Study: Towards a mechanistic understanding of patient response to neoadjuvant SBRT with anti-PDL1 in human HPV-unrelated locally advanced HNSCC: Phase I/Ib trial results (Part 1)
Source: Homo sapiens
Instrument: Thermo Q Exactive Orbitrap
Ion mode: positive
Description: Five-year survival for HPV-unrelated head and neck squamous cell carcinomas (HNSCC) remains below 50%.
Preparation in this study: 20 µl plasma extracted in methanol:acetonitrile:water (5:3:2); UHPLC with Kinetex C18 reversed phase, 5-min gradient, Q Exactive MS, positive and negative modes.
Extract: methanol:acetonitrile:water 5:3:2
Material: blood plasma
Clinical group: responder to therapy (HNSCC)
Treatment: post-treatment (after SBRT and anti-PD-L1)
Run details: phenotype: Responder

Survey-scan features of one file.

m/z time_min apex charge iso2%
171.959 3.88 1.0e5 - -
115.087 3.88 4.0e4 - -
225.060 3.89 4.9e4 - -
513.338 3.90 1.1e5 - -
269.211 3.90 5.0e4 - -
182.526 3.90 1.1e5 - -
83.040 3.91 9.8e4 - -
82.639 3.91 5.7e4 - -
97.040 3.91 4.7e4 - -
172.523 3.91 7.4e4 - -
150.528 3.91 6.2e4 - -
494.324 3.92 2.2e5 - -
179.091 3.92 2.0e5 - -
175.511 3.92 2.0e5 - -
371.327 3.92 1.9e5 - -
291.012 3.92 1.7e5 - -
72.045 3.92 1.4e5 - -
378.240 3.92 1.2e5 - -
321.022 3.92 1.1e5 - -
240.180 3.92 9.6e4 - -
161.015 3.92 8.8e4 - -
332.038 3.92 8.8e4 - -
212.986 3.92 8.4e4 - -
362.049 3.92 8.0e4 - -
293.231 3.92 7.5e4 - -
172.956 3.92 7.3e4 - -
213.983 3.92 6.8e4 - -
194.118 3.92 6.7e4 - -
323.019 3.92 5.9e4 - -
373.017 3.92 5.8e4 - -
151.005 3.92 5.7e4 - -
156.102 3.92 5.3e4 - -
339.038 3.92 5.2e4 - -
192.062 3.92 5.2e4 - -
185.023 3.92 5.1e4 - -
85.040 3.92 5.1e4 - -
189.075 3.92 4.8e4 - -
153.033 3.92 4.2e4 - -
171.076 3.92 1.2e5 - -
196.024 3.92 1.2e5 - -
629.105 3.92 8.7e4 - -
217.105 3.92 6.6e4 - -
300.049 3.92 5.9e4 - -
156.077 3.92 5.5e4 - -
94.066 3.92 4.5e4 - -
635.107 3.93 6.1e4 - -
355.025 3.93 4.6e4 - -
290.307 3.93 3.0e5 - -
295.930 3.93 2.8e5 - -
94.546 3.93 2.7e5 - -
343.017 3.93 2.6e5 - -
83.486 3.93 1.6e5 - -
82.638 3.93 1.6e5 - -
656.225 3.93 1.4e5 - -
127.050 3.93 1.4e5 - -
87.056 3.93 1.1e5 - -
83.082 3.93 8.3e4 - -
292.965 3.93 8.2e4 - -
193.504 3.93 8.1e4 - -
175.071 3.93 7.1e4 - -
156.984 3.93 6.9e4 - -
293.007 3.93 6.8e4 - -
264.090 3.93 5.4e4 - -
98.080 3.93 5.3e4 - -
114.074 3.93 4.7e4 - -
129.525 3.93 4.5e4 - -
70.041 3.93 4.4e4 - -
102.075 3.93 4.0e4 - -
249.108 3.95 7.4e4 - -
85.067 3.95 6.7e4 - -
159.036 3.95 6.4e4 - -
495.327 3.95 6.1e4 - -
82.015 3.95 5.2e4 - -
125.096 3.95 4.6e4 - -
160.080 3.96 1.3e5 - -
350.015 3.96 1.3e5 - -
83.041 3.96 1.0e5 - -
340.020 3.96 9.1e4 - -
193.999 3.96 7.3e4 - -
363.996 3.96 6.8e4 - -
111.067 3.96 5.9e4 - -
310.022 3.96 5.7e4 - -
133.097 3.96 5.6e4 - -
115.087 3.96 5.0e4 - -
140.082 3.96 4.9e4 - -
168.102 3.96 4.8e4 - -
198.010 3.96 4.4e4 - -
509.189 3.96 4.0e4 - -
112.040 3.96 7.2e4 - -
115.051 3.97 5.2e4 - -
465.128 3.97 3.9e4 - -
180.065 3.97 3.8e4 - -
200.092 3.97 3.4e4 - -
203.102 3.97 6.8e4 - -
109.076 3.97 5.9e4 - -
127.972 3.97 4.1e4 - -
147.113 3.98 9.7e4 - -
169.997 3.98 5.8e4 - -
205.118 3.98 4.4e4 - -
195.027 3.98 3.6e4 - -
